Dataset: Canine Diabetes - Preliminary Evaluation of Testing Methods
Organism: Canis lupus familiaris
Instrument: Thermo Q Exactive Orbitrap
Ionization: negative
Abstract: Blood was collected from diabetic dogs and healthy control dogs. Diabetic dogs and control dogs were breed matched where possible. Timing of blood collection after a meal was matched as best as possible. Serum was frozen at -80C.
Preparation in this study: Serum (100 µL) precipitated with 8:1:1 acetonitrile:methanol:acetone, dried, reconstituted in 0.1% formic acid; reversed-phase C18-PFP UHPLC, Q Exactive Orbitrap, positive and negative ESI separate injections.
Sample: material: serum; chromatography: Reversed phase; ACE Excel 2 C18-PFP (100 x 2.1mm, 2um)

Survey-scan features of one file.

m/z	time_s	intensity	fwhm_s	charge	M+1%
163.0435	491	8.8e5	3	1	10
186.1134	494	9.7e5	2	1	10
172.0980	494	1.6e7	2	1	9
240.0853	494	1.1e6	2	1	10
212.0022	495	3.8e6	4	1	9
231.0331	495	3.3e6	3	1	10
192.0666	496	7.8e6	2	1	11
245.0123	501	3.3e6	3	1	10
190.0509	507	1.1e6	2	1	10
272.0573	507	1.1e6	2	1	10
204.0698	507	1.5e7	2	1	9
268.0647	509	5.0e6	3	1	13
165.0556	510	4.7e6	2	1	10
160.8421	510	2.0e6	3	1	3
115.0034	511	6.9e5	2	1	4
232.0825	511	5.8e7	2	1	10
158.0094	511	8.2e6	2	1	6
300.0699	511	2.6e6	2	1	11
121.0295	513	1.9e6	2	1	7
151.0400	513	7.4e5	2	1	8
173.0818	514	3.3e6	2	1	8
168.9893	515	7.7e5	6	1	4
212.9791	515	7.9e5	6	1	5
249.0879	516	8.6e5	2	1	12
209.0454	518	6.8e5	2	1	10
192.0665	520	1.4e6	2	1	11
187.0069	520	4.6e6	4	1	8
165.0556	524	1.4e6	2	1	10
174.9560	525	5.1e6	141	-	-
171.0663	525	1.0e6	5	1	8
201.0226	526	1.9e7	3	1	9
269.0099	526	9.7e5	3	1	10
206.0820	526	2.5e6	2	1	12
230.9967	528	3.9e6	4	1	9
231.0773	532	2.8e6	2	1	12
159.0662	536	9.2e5	2	1	8
115.0764	536	8.6e5	2	1	6
361.2231	541	7.0e5	5	1	20
176.0716	543	1.6e6	3	1	11
231.0773	549	1.1e6	2	1	12
245.0929	552	2.3e6	2	1	14
350.1508	553	1.1e6	2	1	22
240.0335	553	4.3e6	4	1	11
187.0975	553	6.8e6	2	1	10
209.0794	553	7.1e5	2	1	10
204.0664	554	4.5e6	2	1	11
215.0019	558	1.5e6	6	1	9
206.9522	559	1.8e6	4	1	7
218.0854	561	4.7e6	2	1	10
229.0173	563	1.4e7	5	-	-
162.8391	563	1.1e6	3	1	3
199.0069	564	1.2e8	5	1	9
119.0497	564	2.6e6	5	1	9
266.9943	564	2.4e6	5	-	-
230.0207	564	1.4e6	5	1	10
421.0032	564	1.3e6	4	1	21
160.8420	564	1.2e6	3	-	-
328.9647	564	8.9e5	5	1	12
389.0909	564	8.7e5	3	1	21
231.0330	569	6.8e5	4	1	11
201.0225	572	1.2e6	5	1	9
194.0457	578	6.8e5	2	1	9
144.0454	584	2.3e6	2	1	9
245.0487	585	2.4e6	5	1	11
201.1132	591	1.3e6	2	1	11
407.2073	593	1.2e6	2	1	23
229.0616	594	1.1e6	2	1	13
215.0385	595	7.0e5	5	1	10
213.0227	595	9.6e5	5	1	9
213.1132	596	2.6e6	2	1	12
141.0495	598	5.0e6	3	1	8
223.0069	599	4.6e6	5	1	11
171.1027	599	2.6e6	3	1	9
137.0244	599	1.4e6	3	1	8
514.2841	600	2.6e6	3	1	31
160.8421	600	9.4e5	2	1	2
206.0458	600	9.6e7	2	1	11
280.1189	600	8.3e7	2	1	15
561.2451	600	1.2e7	2	1	32
583.2271	600	5.5e6	2	1	31
163.0401	600	2.3e6	2	1	9
316.0956	600	1.4e6	2	1	17
119.0502	601	1.9e6	2	1	8
348.1063	601	4.7e6	3	1	17
162.8391	601	9.1e5	2	-	-
410.0766	601	8.7e5	3	1	18
338.0777	601	6.7e5	3	1	17
319.1297	602	6.8e5	4	1	18
106.0409	604	7.8e5	2	1	6
106.0409	606	9.5e5	1	1	6
213.0226	608	1.6e6	5	1	10
196.0250	618	2.6e6	8	1	9
186.0559	620	2.7e6	2	1	12
369.2279	620	3.7e6	2	1	22
83.0246	626	9.0e5	76	-	-
253.1080	629	1.3e6	2	1	14
242.1761	633	2.7e6	2	1	14
225.1495	637	9.6e5	2	1	14
227.1288	637	7.5e5	2	1	12
335.1247	640	1.0e6	2	1	17
369.2279	646	9.2e5	2	1	23
229.1444	653	1.3e6	2	-	-
288.0982	653	7.1e5	3	-	-
156.0666	653	4.7e7	2	1	8
230.1396	653	2.8e7	2	1	13
298.1269	653	3.8e6	3	1	14
483.2686	653	1.1e6	2	1	26
267.1236	656	1.6e6	2	1	16
329.2331	657	5.5e6	2	1	20
556.3254	657	7.5e5	2	1	30
329.2332	665	5.5e6	2	1	20
106.0409	667	1.7e6	41	1	6
169.0870	673	1.4e6	3	1	11
213.0152	675	8.5e5	6	1	7
259.1007	676	7.2e5	6	1	14
275.0594	681	7.5e5	5	1	12
91.0032	684	9.6e6	973	-	-
322.0826	685	8.9e5	3	1	15
332.1114	686	4.5e6	3	1	18
190.0509	686	9.1e7	2	1	11
264.1239	686	5.9e7	2	1	15
529.2553	686	4.8e6	2	1	29
551.2371	686	2.1e6	2	1	31
147.0451	686	2.1e6	2	1	9
568.2662	686	2.1e6	2	1	38
590.2481	686	7.4e5	2	1	34
629.2591	687	9.0e5	2	1	36
303.1349	688	3.3e7	2	1	19
229.0617	688	2.6e7	2	1	13
607.2772	688	3.0e6	1	1	38
371.1222	688	3.2e6	2	1	20
190.9284	699	6.8e5	185	-	-
329.2332	700	4.3e6	4	1	20
293.1757	727	5.5e6	2	1	19
309.1706	731	1.0e6	2	1	19
420.2502	752	4.9e6	2	1	25
410.2214	752	1.1e6	2	1	24
374.2440	752	8.5e5	2	1	23
586.3147	753	7.1e5	3	1	34
512.2991	754	8.6e5	3	1	25
239.1288	757	1.0e6	3	1	15
586.3147	761	2.4e6	2	1	32
311.1863	761	9.3e5	2	1	22
293.1758	766	9.0e6	2	1	19
315.2538	767	1.0e6	2	1	18
538.3148	768	2.2e6	5	1	27
279.1964	770	2.3e6	2	1	20
500.2783	775	1.8e6	2	1	30
524.2780	776	6.7e5	2	1	30
315.2538	777	4.7e6	2	1	19
564.3304	779	6.5e6	3	1	31
588.3304	780	7.1e6	3	1	33
476.2782	783	2.5e6	2	1	25
524.2781	783	1.1e6	2	1	30
500.2782	783	4.0e6	2	1	30
526.3154	783	7.9e5	3	1	27
134.8947	783	1.1e6	25	-	-
612.3304	786	1.6e6	3	1	37
173.9261	787	1.3e6	14	-	-
588.3304	787	1.6e7	3	1	33
106.0409	788	1.5e6	4	-	-
564.3306	788	2.3e7	3	1	30
129.9363	788	9.0e5	7	-	-
554.3022	788	7.0e5	4	1	32
632.3180	788	7.9e5	5	1	33
293.1758	788	7.4e5	3	1	18
614.3461	793	1.0e6	3	1	35
526.2936	796	8.8e5	2	1	29
552.3304	796	6.8e5	3	1	30
194.0821	799	2.3e6	2	1	11
590.3461	800	7.2e5	3	1	32
614.3461	800	3.5e6	3	1	35
540.3303	803	7.1e6	3	1	29
452.2782	807	2.6e6	3	1	22
590.3461	808	3.9e6	3	1	32
277.1443	812	1.3e6	2	1	19
612.2608	813	1.3e6	5	1	40
540.3304	813	3.6e7	4	1	28
530.3020	813	1.1e6	5	1	27
608.3179	814	1.1e6	6	1	30
566.3460	815	3.1e6	3	1	31
478.2938	818	1.5e6	3	1	28
590.3461	821	8.4e5	3	1	36
297.2432	822	7.9e5	2	1	22
311.1685	822	8.0e5	29	-	-
556.3175	825	7.5e5	5	1	31
566.3460	825	2.2e7	4	1	31
638.2765	825	1.3e6	5	1	42
634.3335	825	9.7e5	5	1	31
616.3618	830	7.2e5	3	1	35
554.3459	835	1.1e6	4	1	28
319.2275	836	2.4e6	2	1	22
221.1545	839	9.7e5	2	1	16
554.3460	846	2.6e6	4	1	29
233.1545	852	9.4e5	3	1	17
325.1840	858	7.3e5	30	1	23
239.0673	860	1.0e6	2	1	11
299.2589	867	8.9e5	2	1	20
568.3617	867	5.4e6	4	1	30
480.3094	869	3.9e6	3	1	25
160.9353	873	7.3e5	51	-	-
216.8535	873	9.0e5	48	-	-
299.2589	875	7.3e5	2	1	18
636.3494	878	8.0e5	7	1	35
568.3617	878	2.9e7	5	1	31
640.2922	878	2.1e6	7	1	44
558.3334	878	8.1e5	6	1	28
106.0409	881	4.0e6	5	1	6
239.0594	889	7.3e5	3	-	-
106.0409	909	3.9e6	3	1	6
250.1446	915	1.5e6	2	1	15
83.0246	916	7.3e5	4	-	-
855.5951	920	1.7e6	137	-	-
106.0409	930	6.1e6	5	1	6
854.5918	937	3.3e6	137	-	-
239.0594	940	7.3e5	3	-	-
327.2328	944	7.6e5	3	1	24
303.2327	958	4.0e6	3	1	22
106.0409	992	4.5e6	3	1	6
216.8535	1006	1.2e6	138	-	-
117.9286	1007	5.1e6	194	-	-
114.9342	1007	2.3e6	194	-	-
118.9268	1009	1.2e6	193	-	-
184.9158	1010	7.9e5	138	-	-
116.9285	1011	4.4e7	194	-	-
115.9208	1011	1.2e6	232	-	-
145.9233	1011	8.1e5	205	-	-
132.8679	1012	1.7e6	35	-	-
101.9335	1014	8.3e5	205	-	-
160.9353	1015	8.9e5	29	-	-
134.8654	1016	1.8e6	28	-	-
144.9234	1016	7.0e6	221	-	-
100.9333	1016	6.2e6	205	-	-
134.8946	1016	3.2e6	28	-	-
136.8914	1016	1.1e6	27	1	12
146.9231	1017	1.1e6	232	-	-
830.5919	1018	9.4e5	140	-	-
192.9286	1018	1.0e6	141	-	-
112.9856	1020	7.7e6	142	-	-
131.0363	1021	2.4e7	2	1	6
106.0409	1021	1.5e7	2	1	6
110.0359	1021	5.1e6	2	1	4
133.0519	1021	4.1e6	1	1	5
107.0361	1021	3.6e6	3	1	4
147.0311	1021	2.3e6	1	1	4
158.0471	1021	2.1e6	2	-	-
172.0628	1021	2.0e6	1	1	4
120.0566	1021	1.5e6	3	1	6
149.0467	1021	1.5e6	1	1	5
99.0197	1021	1.5e6	1	1	4
120.0441	1021	1.3e6	3	1	5
124.0152	1021	9.7e5	1	-	-
147.0675	1021	8.1e5	2	1	5
174.0420	1021	7.7e5	1	-	-
123.0312	1021	7.6e5	1	-	-
134.0597	1021	7.5e5	1	-	-
121.0519	1021	7.3e5	2	-	-
132.0441	1021	7.2e5	2	-	-
124.0516	1021	6.9e5	3	1	5
197.0580	1021	6.7e5	1	-	-
83.0246	1021	2.4e7	3	1	3
92.0250	1021	1.0e7	4	1	4
122.0360	1021	5.7e6	3	1	6
145.0519	1021	4.2e6	2	1	6
130.0285	1021	3.3e6	2	-	-
105.0331	1021	3.0e6	4	-	-
119.0488	1021	2.6e6	4	-	-
170.0472	1021	2.2e6	2	1	4
119.0363	1021	1.2e6	2	1	6
82.0168	1021	8.5e5	2	-	-
135.0312	1021	8.2e5	2	1	5
146.0473	1021	7.7e5	2	1	7
117.0207	1021	7.6e6	2	1	6
120.0204	1021	4.1e6	3	1	5
108.0202	1021	2.7e6	2	1	5
156.0316	1021	1.8e6	2	1	4
161.0468	1021	1.1e6	2	1	6
184.0628	1021	1.0e6	2	-	-
95.0247	1021	9.8e5	3	-	-
159.0676	1021	9.1e5	2	1	6
107.0124	1021	7.6e5	2	-	-
116.0254	1022	1.4e7	3	1	6
90.0094	1022	1.0e7	3	1	4
141.0207	1022	4.1e6	2	1	5
143.0362	1022	3.2e6	2	-	-
155.0363	1022	2.9e6	2	-	-
104.0252	1022	2.5e6	3	-	-
134.0360	1022	2.3e6	3	1	5
132.0203	1022	1.9e6	2	1	6
121.0281	1022	1.9e6	3	-	-
118.0047	1022	1.9e6	2	1	5
128.0255	1022	1.7e6	3	1	7
142.0159	1022	1.6e6	2	1	6
128.0130	1022	1.2e6	2	1	6
144.0203	1022	1.1e6	2	-	-
146.0360	1022	1.0e6	2	-	-
102.0096	1022	1.0e6	2	-	-
182.0472	1022	1.0e6	2	-	-
159.0312	1022	9.9e5	2	-	-
154.0285	1022	9.6e5	2	-	-
169.0519	1022	9.6e5	2	-	-
167.0362	1022	9.0e5	2	-	-
132.0320	1022	8.8e5	2	-	-
168.0317	1022	8.7e5	2	-	-
142.0285	1022	8.6e5	2	-	-
114.0098	1022	2.0e6	3	1	8
140.0254	1022	1.5e6	3	-	-
157.0518	1022	2.9e6	3	1	3
132.0566	1022	1.2e6	3	1	7
118.0410	1022	5.8e6	4	1	6
130.0410	1022	4.5e6	3	-	-
144.0441	1022	2.9e6	3	-	-
103.0174	1022	2.8e6	3	1	5
129.0333	1022	2.2e6	3	1	9
142.0410	1022	1.6e6	3	-	-
107.0249	1022	1.5e6	3	-	-
80.0011	1022	8.9e5	4	-	-
144.0565	1022	8.2e5	3	-	-
89.0141	1022	5.1e6	4	-	-
91.0298	1022	2.1e6	4	-	-
93.0091	1022	1.8e6	3	1	5
117.0332	1022	1.8e6	4	-	-
115.0302	1022	1.3e6	3	-	-
127.0177	1022	7.7e5	3	-	-
113.0145	1022	7.0e5	4	-	-
79.0296	1022	6.7e5	5	1	5
124.0278	1023	1.3e6	4	1	5
